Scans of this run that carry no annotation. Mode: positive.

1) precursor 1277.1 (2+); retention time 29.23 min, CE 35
421.5;26
439.4;63
440.6;12
457.3;40
458.2;7
579.3;16
597.3;26
598.3;8
615.3;73
616.3;23
633.1;25
813.1;69
814.1;37
936.5;19
937.5;8
945.3;14
1094.2;6
1094.9;12
1095.6;8
1106.3;10
1113.0;6
1184.6;17
1185.6;17
1193.5;24
1194.3;100
1195.2;32
1736.9;11
1737.8;13

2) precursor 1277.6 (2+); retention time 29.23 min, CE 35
421.4;28
422.5;11
439.4;53
440.4;17
457.3;51
553.8;11
579.3;12
597.2;21
598.5;11
615.3;79
616.2;32
632.7;41
633.8;20
813.2;100
814.3;57
936.8;33
937.9;20
945.2;24
1094.2;18
1094.9;20
1095.8;9
1185.1;16
1185.9;24
1193.5;43
1194.5;96
1195.3;31
1736.1;15
1737.5;19

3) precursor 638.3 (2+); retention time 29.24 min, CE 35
190.3;4
204.3;3
211.3;7
291.4;3
355.4;19
362.4;5
366.5;7
395.7;10
415.3;4
425.2;4
466.0;7
475.2;5
479.4;17
482.9;5
523.3;15
525.7;6
541.0;3
594.2;17
604.7;3
605.5;33
607.3;100
608.3;10
617.6;7
620.6;11

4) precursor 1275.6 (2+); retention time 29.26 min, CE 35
381.2;5
403.6;7
421.3;48
439.3;55
445.9;5
457.3;74
489.6;8
543.6;6
557.1;10
561.1;10
579.4;40
597.2;34
615.4;100
633.0;12
787.8;7
883.8;17
901.2;7
919.5;12
937.0;8
1094.2;7
1111.7;7
1112.8;5
1113.8;6
1184.7;8
1194.1;11
1194.7;7
1552.9;16
1556.5;12

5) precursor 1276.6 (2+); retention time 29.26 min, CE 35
421.5;37
439.4;66
440.5;8
457.2;40
579.4;17
597.5;40
598.6;15
615.2;100
616.1;12
633.1;60
634.3;14
651.0;9
729.2;11
813.2;86
814.2;17
918.6;10
936.8;17
937.5;12
945.3;16
1094.6;30
1098.6;8
1105.5;10
1107.2;14
1184.8;47
1186.7;8
1193.7;70
1194.5;50
1736.9;13

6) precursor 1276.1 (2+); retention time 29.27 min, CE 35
403.7;19
419.4;16
420.9;8
421.5;41
423.1;12
439.4;63
457.3;69
459.8;8
579.5;39
597.3;52
598.3;8
615.3;100
633.0;31
633.9;7
813.1;77
936.6;9
945.0;16
1094.9;24
1106.5;8
1112.6;9
1113.4;17
1184.8;64
1185.6;7
1193.7;93
1194.5;64
1573.5;7
1736.1;19
1737.3;21

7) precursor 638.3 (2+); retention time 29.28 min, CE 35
221.8;12
245.2;9
331.2;9
340.5;4
377.3;4
395.5;17
396.5;9
399.2;5
427.4;2
448.1;8
454.4;12
495.6;13
514.3;2
527.5;12
541.4;3
578.2;6
586.7;5
601.6;5
603.1;13
607.3;100
608.6;6
619.5;18
945.3;11

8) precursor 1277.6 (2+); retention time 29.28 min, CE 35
421.4;53
439.4;76
440.3;16
457.2;59
579.5;12
597.4;43
598.5;15
615.3;95
616.4;47
617.4;9
633.1;43
634.1;13
813.2;100
814.3;44
901.2;10
936.6;22
937.7;20
945.2;15
946.2;10
1094.7;15
1096.0;10
1106.4;11
1112.6;11
1185.1;26
1185.9;13
1193.9;64
1194.7;95
1737.0;10

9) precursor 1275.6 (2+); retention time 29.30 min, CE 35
381.4;4
421.3;72
439.6;33
457.4;29
517.4;9
541.7;6
579.4;22
597.5;58
615.3;100
633.3;8
636.9;4
650.5;4
729.5;4
765.4;6
825.3;11
871.3;10
936.8;4
1095.7;5
1112.7;7
1125.2;4
1184.1;11
1184.8;20
1186.7;18
1193.2;17
1194.0;21
1555.8;6
1735.7;10
1736.6;9

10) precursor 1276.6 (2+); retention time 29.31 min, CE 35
409.5;7
421.3;29
439.4;52
440.3;10
451.4;7
457.4;28
535.5;8
579.4;21
597.3;56
615.3;100
616.3;8
633.2;18
651.0;8
813.2;62
814.2;14
900.5;10
936.7;26
945.1;7
946.2;8
962.6;9
1094.9;20
1112.5;8
1125.0;7
1185.3;19
1193.7;45
1194.3;71
1206.5;7
1737.1;8

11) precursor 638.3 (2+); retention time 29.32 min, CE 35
221.2;20
240.6;26
259.2;14
267.3;14
269.2;10
273.4;14
309.5;12
334.5;11
395.5;18
398.9;24
420.6;12
424.4;14
425.2;28
427.6;26
429.3;18
448.2;7
474.4;15
482.0;9
495.3;14
525.0;7
525.8;14
527.4;16
607.3;100
618.3;21
619.4;40
813.4;41
945.6;19
1077.6;26

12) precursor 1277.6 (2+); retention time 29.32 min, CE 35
421.5;45
439.3;56
440.5;13
457.2;28
458.2;8
475.2;8
571.1;8
579.3;26
597.5;39
598.4;14
615.4;100
616.4;33
633.0;37
634.0;10
729.0;9
813.2;37
814.3;41
937.0;25
938.0;19
1094.8;10
1095.7;25
1107.1;10
1114.1;8
1184.7;17
1185.5;15
1193.7;22
1194.7;41
1195.7;13

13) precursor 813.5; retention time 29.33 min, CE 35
421.5;19
439.4;28
440.3;4
456.7;5
457.4;40
458.3;7
579.3;4
597.4;13
615.3;47
616.4;6
633.1;4
666.2;4
666.9;6
667.6;3
672.1;3
680.2;17
681.0;38
723.3;11
724.1;4
728.0;3
728.8;3
737.2;100
738.0;34
789.2;20
790.4;3
794.2;15
795.2;4
802.6;3

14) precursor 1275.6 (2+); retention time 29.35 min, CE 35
365.1;9
379.5;10
421.5;81
439.3;41
457.3;70
494.5;12
501.4;8
525.5;6
535.5;8
579.6;37
600.4;7
615.2;70
632.4;33
633.1;9
765.0;15
783.4;17
811.7;14
813.0;18
919.3;15
937.3;9
945.5;13
1094.7;15
1106.8;19
1184.5;13
1188.0;9
1194.0;100
1604.9;29
1736.7;14

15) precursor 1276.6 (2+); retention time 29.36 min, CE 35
365.6;10
377.5;8
409.6;17
421.5;31
438.7;45
439.6;34
440.5;17
457.4;49
553.6;12
561.3;9
579.6;21
580.4;20
597.2;26
597.8;39
615.3;100
616.1;16
633.2;19
634.0;12
811.3;12
813.2;74
911.8;10
937.0;40
1094.7;26
1125.3;14
1185.1;54
1190.8;9
1194.2;47
1575.5;15

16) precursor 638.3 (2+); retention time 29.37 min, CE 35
195.4;4
204.0;5
272.3;7
341.3;6
366.4;15
388.3;8
395.4;11
397.3;4
398.5;7
424.9;7
428.4;6
448.3;7
471.6;4
476.1;8
493.3;12
525.3;6
527.0;4
527.8;13
560.5;7
564.0;10
568.4;9
605.7;7
607.3;100
608.3;19
619.4;4
621.4;7
746.2;8
775.3;4

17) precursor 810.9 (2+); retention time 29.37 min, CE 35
308.3;4
666.1;17
667.0;6
671.4;3
680.1;55
681.1;10
682.6;2
722.6;16
723.4;7
727.7;6
728.6;4
736.6;100
737.8;22
788.2;16
789.1;4
793.2;6
794.0;4
794.6;2
994.5;5
1065.5;9
1066.5;5
1067.5;2
1164.6;20
1165.6;11
1166.6;4
1221.7;9
1222.7;6
1223.6;3

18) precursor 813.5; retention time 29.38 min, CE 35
421.4;7
439.4;15
440.4;3
456.7;6
457.3;19
458.4;3
579.5;3
597.4;7
615.4;20
616.4;2
633.1;3
666.2;6
667.1;9
680.3;16
680.9;22
681.5;13
682.6;2
723.3;15
724.2;6
728.3;4
729.0;3
737.3;100
738.0;25
739.3;3
788.8;13
789.6;4
794.1;11
795.5;4

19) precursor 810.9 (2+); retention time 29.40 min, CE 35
308.3;4
439.2;3
538.4;2
611.7;2
666.1;21
667.2;3
680.1;72
681.1;15
682.1;3
713.9;3
714.6;2
722.7;14
723.7;3
727.7;6
736.7;100
737.6;17
788.2;14
789.0;6
793.3;4
794.1;4
994.6;3
1065.6;9
1066.6;3
1164.6;16
1165.6;12
1166.6;4
1221.6;8
1222.7;6

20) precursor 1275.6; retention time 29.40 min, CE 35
421.2;19
439.4;35
543.5;15
579.3;13
580.5;4
597.6;37
615.6;100
633.1;10
866.2;11
1040.6;22

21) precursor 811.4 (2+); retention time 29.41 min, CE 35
308.2;3
439.3;2
609.5;2
666.1;17
667.1;4
680.1;59
681.0;8
681.6;3
722.4;10
723.1;11
727.7;5
728.5;2
736.6;100
737.6;24
780.3;2
788.1;16
789.1;4
793.3;7
794.3;2
994.5;4
1065.5;8
1066.6;5
1164.7;19
1165.7;11
1166.7;3
1221.6;7
1222.6;5
1223.7;2

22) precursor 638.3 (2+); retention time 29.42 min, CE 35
221.0;15
281.5;25
291.9;27
337.8;12
373.2;14
376.0;33
395.4;10
424.6;12
425.7;9
427.6;19
435.2;15
460.9;21
463.4;17
488.3;17
525.5;32
527.6;17
552.2;24
553.3;18
581.0;8
605.3;19
607.3;100
608.8;10
609.6;10
620.2;38
621.3;28
812.9;24
891.4;23
1021.4;14

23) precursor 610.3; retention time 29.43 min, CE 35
174.2;3
195.1;17
224.2;2
236.3;9
336.3;3
337.3;3
348.3;3
365.4;16
366.3;3
368.3;12
380.3;2
395.3;3
396.4;10
397.3;98
398.3;30
399.3;5
404.3;2
434.3;3
436.2;13
437.3;3
448.3;100
449.3;24
450.3;5
577.3;28
578.4;10
591.5;3
592.4;4
593.4;3

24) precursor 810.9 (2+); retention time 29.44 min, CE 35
308.3;4
439.1;3
665.8;12
666.5;17
671.2;4
679.9;53
680.5;58
681.5;6
722.4;10
723.1;17
727.9;13
736.3;100
737.1;92
737.9;8
788.2;23
789.0;7
792.9;6
793.8;9
994.4;5
995.5;4
1065.5;13
1066.6;6
1164.5;31
1165.5;19
1166.6;6
1221.7;15
1222.6;9
1223.6;4

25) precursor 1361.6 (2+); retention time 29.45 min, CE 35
567.9;16
597.4;9
608.5;5
665.5;11
692.8;9
790.2;5
880.7;12
893.2;9
899.3;9
965.6;22
1044.3;11
1101.5;72
1102.4;36
1103.6;13
1164.5;11
1298.3;6
1619.0;13
1619.9;100
1620.6;25
1621.7;48
1622.8;6

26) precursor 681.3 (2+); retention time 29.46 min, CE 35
195.1;26
248.9;30
376.1;49
383.4;30
460.7;20
479.5;40
509.2;18
538.7;41
550.4;26
551.7;23
558.1;29
582.5;22
600.4;53
609.3;21
625.3;72
634.4;24
645.2;87
646.1;64
657.8;80
662.5;82
663.2;62
665.9;42
666.6;36
671.1;37
789.3;100
808.4;46
1165.0;56
1221.4;60

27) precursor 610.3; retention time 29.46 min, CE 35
174.2;3
195.1;15
236.2;8
336.2;2
348.2;2
365.2;11
366.3;5
368.2;10
369.3;2
380.4;3
395.5;3
396.5;9
397.3;99
398.3;26
399.3;4
404.3;2
413.3;2
434.4;3
436.3;13
437.3;2
448.3;100
449.3;23
450.3;4
577.3;25
578.3;8
579.3;2
591.3;2
592.4;3

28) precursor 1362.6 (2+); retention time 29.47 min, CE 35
517.4;13
597.3;23
615.6;24
722.6;7
733.1;9
810.3;16
811.5;24
837.7;4
899.3;30
936.9;7
1085.7;4
1095.0;15
1101.2;84
1101.8;4
1102.8;28
1103.4;5
1112.7;9
1148.4;6
1149.7;11
1221.2;8
1559.3;50
1619.9;100
1620.7;23
1621.5;20
1622.5;8
1623.3;9
1823.1;5
1972.4;8

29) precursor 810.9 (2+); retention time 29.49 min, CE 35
308.2;2
439.4;2
666.1;20
667.1;4
680.1;56
681.1;15
722.7;12
723.6;4
727.6;4
728.5;2
736.7;100
737.7;16
780.5;2
788.2;14
789.3;3
793.3;4
794.2;2
994.4;4
995.6;3
1065.6;9
1066.6;5
1067.5;2
1164.6;14
1165.6;10
1166.6;4
1221.6;7
1222.6;6
1223.7;2

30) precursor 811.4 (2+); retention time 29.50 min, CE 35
308.2;3
456.2;1
538.3;2
555.4;3
665.9;10
666.6;8
680.1;49
681.2;10
722.6;13
723.6;4
728.0;6
736.7;100
737.6;22
738.5;1
780.3;2
788.2;14
789.1;2
793.3;3
794.2;5
994.5;4
995.5;2
1065.6;10
1066.6;4
1164.7;20
1165.7;11
1166.8;3
1221.6;7
1222.6;6

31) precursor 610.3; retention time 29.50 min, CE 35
174.1;3
192.3;2
195.1;17
224.2;2
236.2;7
337.6;2
365.2;13
366.3;4
368.2;10
380.3;2
381.3;2
395.4;4
397.3;100
398.4;21
399.4;4
404.3;3
434.2;2
436.2;13
437.2;3
448.2;89
449.3;25
450.3;4
577.4;21
578.4;7
579.4;2
591.3;2
592.4;4
593.4;3

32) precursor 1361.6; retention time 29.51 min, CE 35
609.2;6
665.7;27
743.3;4
810.9;27
811.8;27
845.5;10
983.6;16
1043.1;21
1101.5;100
1102.4;46
1103.5;12
1221.1;7
1314.7;13

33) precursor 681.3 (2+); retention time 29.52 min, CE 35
345.1;14
361.7;13
365.6;29
437.5;15
464.2;14
469.4;15
473.5;21
489.8;28
494.6;14
533.9;15
569.3;19
582.7;27
606.6;14
608.5;17
611.5;17
618.6;15
623.4;54
625.3;14
642.3;12
657.5;16
662.1;44
663.5;68
664.3;16
666.1;100
760.5;15
768.0;17
844.7;15
1164.8;56

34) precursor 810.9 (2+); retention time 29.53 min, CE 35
308.2;3
538.4;2
657.5;2
666.1;15
667.1;4
679.3;2
680.2;53
681.1;6
722.7;10
723.6;4
727.8;4
728.6;3
736.7;100
737.5;17
780.2;3
788.1;20
788.9;4
793.1;6
794.3;4
994.5;3
995.5;2
1065.6;7
1066.7;4
1164.6;18
1165.6;10
1166.5;3
1221.6;7
1222.6;6

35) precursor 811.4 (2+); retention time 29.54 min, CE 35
308.3;3
456.4;2
555.4;2
666.1;15
666.9;3
671.3;4
680.1;55
681.0;8
682.4;3
722.4;7
723.1;12
727.7;6
736.6;100
737.7;16
788.1;15
788.9;5
793.3;7
793.9;4
994.5;3
995.6;3
1065.5;8
1066.6;5
1164.7;24
1165.7;11
1166.6;4
1167.6;3
1221.6;12
1222.6;8

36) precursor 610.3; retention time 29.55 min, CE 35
174.1;3
192.1;2
195.1;17
224.3;3
236.2;9
336.3;2
348.2;2
365.3;12
366.3;4
368.3;13
369.3;3
380.3;2
395.4;4
396.6;12
397.3;98
398.3;27
399.4;4
434.4;3
436.2;16
437.2;3
448.3;100
449.3;23
450.3;3
577.3;27
578.3;9
579.3;2
591.3;3
592.4;5

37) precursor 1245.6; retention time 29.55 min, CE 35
421.3;29
423.3;4
456.9;16
462.8;5
487.7;13
597.4;4
598.8;5
615.4;100
811.0;34
821.7;9
871.2;7
1156.7;18
1177.0;26
1227.8;9

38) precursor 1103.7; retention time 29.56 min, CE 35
339.4;5
485.3;12
486.3;11
504.2;5
535.2;3
536.3;5
598.4;3
607.4;10
608.4;3
647.4;19
648.4;11
665.3;100
666.4;35
667.4;8
745.4;4
834.4;4
835.3;4
859.5;4
874.5;4
891.7;7
892.5;12
893.4;6
1043.4;34
1044.4;19
1045.5;4
1083.6;20
1084.6;13
1085.7;5

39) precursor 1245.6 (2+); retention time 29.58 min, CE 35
379.7;24
381.7;10
419.0;11
421.7;23
439.5;24
449.5;9
457.1;6
462.5;6
561.5;7
579.2;8
597.3;54
615.4;100
632.8;18
638.8;9
644.4;9
918.4;14
919.6;30
936.6;13
1058.8;6
1068.9;20
1094.9;36
1102.4;11
1178.8;62
1179.5;10
1212.1;14
1290.4;29
1308.0;40
1762.0;10

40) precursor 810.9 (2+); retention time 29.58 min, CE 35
308.2;5
456.4;4
666.1;28
671.4;5
679.9;57
680.6;64
681.5;9
722.5;22
723.3;18
727.8;10
728.8;9
736.4;100
737.1;96
738.0;7
787.9;15
788.5;20
789.1;5
793.5;19
794.2;5
994.5;11
1065.5;16
1066.5;11
1164.5;36
1165.6;17
1166.7;9
1221.7;14
1222.6;11
1223.5;5

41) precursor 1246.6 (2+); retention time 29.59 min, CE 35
381.4;22
419.2;8
421.4;8
422.3;24
439.4;69
457.3;65
579.5;29
597.4;47
598.2;20
615.4;100
616.3;29
633.1;45
634.1;10
651.1;10
783.1;14
919.1;10
936.7;40
937.8;14
1069.1;12
1094.6;17
1095.3;16
1112.7;14
1156.9;9
1160.5;7
1170.3;55
1179.3;55
1706.6;8
1895.9;9

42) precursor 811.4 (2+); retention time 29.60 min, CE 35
308.3;6
439.2;5
538.4;5
657.5;4
666.2;25
667.1;7
679.9;52
680.6;53
681.7;5
722.6;23
723.7;5
727.7;6
728.5;7
736.5;100
737.2;88
787.9;16
788.7;17
792.9;5
793.6;10
994.5;7
995.6;5
1065.5;15
1066.6;10
1164.6;28
1165.6;18
1166.7;4
1221.7;17
1222.7;9

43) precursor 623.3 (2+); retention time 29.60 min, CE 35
195.0;4
206.0;2
227.3;2
264.1;2
277.6;3
349.1;2
353.4;2
363.8;4
381.3;12
383.4;2
395.4;21
411.2;16
412.3;2
413.3;39
447.9;3
450.3;6
477.7;2
491.0;2
492.8;2
523.5;2
575.4;3
576.3;2
589.4;2
591.3;9
593.5;14
604.2;2
605.1;2
607.4;100

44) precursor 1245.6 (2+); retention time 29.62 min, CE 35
381.5;9
403.5;20
421.3;46
439.4;44
457.4;54
553.5;18
597.5;73
615.4;100
632.7;42
651.1;9
711.0;9
783.2;18
804.7;10
818.4;19
919.4;10
937.0;12
1077.3;11
1091.2;9
1093.1;12
1094.5;23
1147.9;8
1156.5;31
1170.0;36
1176.4;9
1178.3;49
1179.3;44
1705.8;8
1874.9;9

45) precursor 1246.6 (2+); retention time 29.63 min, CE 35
421.6;30
439.4;66
457.4;40
458.3;7
579.4;20
597.3;25
614.7;19
615.3;70
633.0;43
651.0;12
782.7;16
918.6;7
919.5;13
936.9;41
938.1;7
962.5;12
1016.6;8
1069.2;9
1094.4;36
1095.2;15
1112.4;8
1157.4;7
1169.4;22
1170.4;22
1179.1;100
1180.1;9
1187.2;8
1707.4;6

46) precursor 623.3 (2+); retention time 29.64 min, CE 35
195.2;9
215.0;2
276.3;3
303.4;2
306.4;2
324.3;2
337.3;2
354.4;3
356.2;3
363.3;3
379.3;4
381.2;8
395.3;18
411.4;25
412.2;5
413.3;32
448.3;3
450.4;4
461.6;2
491.2;6
523.6;4
586.1;2
590.8;4
591.6;2
593.6;7
605.3;8
607.4;100
805.4;4

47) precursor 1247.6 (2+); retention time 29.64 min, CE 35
379.4;9
421.3;23
422.4;6
439.4;34
440.4;7
457.3;32
458.4;9
579.3;10
597.5;29
598.4;7
615.3;100
616.5;20
633.0;64
634.0;13
764.7;7
783.0;10
936.4;30
937.1;22
937.9;16
1093.5;6
1095.0;41
1095.8;8
1112.4;22
1113.3;13
1170.2;46
1179.0;54
1180.0;15
1706.8;7

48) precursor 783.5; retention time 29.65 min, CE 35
225.3;1
303.5;1
311.3;2
329.4;2
351.2;2
365.3;1
369.4;2
381.5;4
399.4;3
403.3;2
405.5;1
409.3;2
411.5;2
421.3;23
439.4;39
457.3;80
474.4;4
475.3;2
487.5;2
553.0;1
579.4;5
597.4;22
606.5;3
615.4;100
632.3;5
633.0;66
651.1;13
729.2;2

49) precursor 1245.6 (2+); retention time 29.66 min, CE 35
421.5;31
439.4;32
457.1;31
579.5;21
597.4;20
615.2;59
633.0;36
675.3;8
693.1;6
765.0;6
783.0;12
803.8;6
804.5;6
918.9;11
936.8;33
1088.7;5
1093.7;6
1094.8;30
1107.3;5
1112.9;9
1156.7;10
1157.5;14
1160.7;17
1169.2;16
1169.9;31
1170.6;5
1178.8;100
1179.5;8

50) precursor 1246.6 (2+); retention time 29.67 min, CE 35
403.4;5
421.4;41
439.4;45
440.5;6
457.3;25
579.4;17
597.4;43
615.2;100
616.5;10
633.1;40
634.1;8
638.5;5
651.0;7
765.0;18
782.8;10
783.7;7
900.8;6
936.8;43
937.6;11
1068.8;9
1094.4;43
1095.6;10
1112.8;8
1156.6;7
1170.1;24
1178.2;25
1179.2;55
1179.9;9

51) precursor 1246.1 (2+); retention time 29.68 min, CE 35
391.4;8
421.5;56
439.4;65
457.4;54
579.4;17
594.4;9
597.3;35
615.3;100
632.9;82
651.1;16
764.7;10
783.1;16
901.2;9
936.1;7
937.1;27
1094.4;7
1095.2;24
1157.5;14
1169.5;26
1170.1;30
1176.1;11
1177.9;22
1178.9;78
1179.6;15
1707.1;8
1744.9;10
1876.2;7
1894.4;8

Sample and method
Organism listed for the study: Glycine max
MS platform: LTQ-FT (Thermo Fisher Scientific)
Sample: organism: Glycine max; tissue: green seed; cultivar: Koitozairai
Study: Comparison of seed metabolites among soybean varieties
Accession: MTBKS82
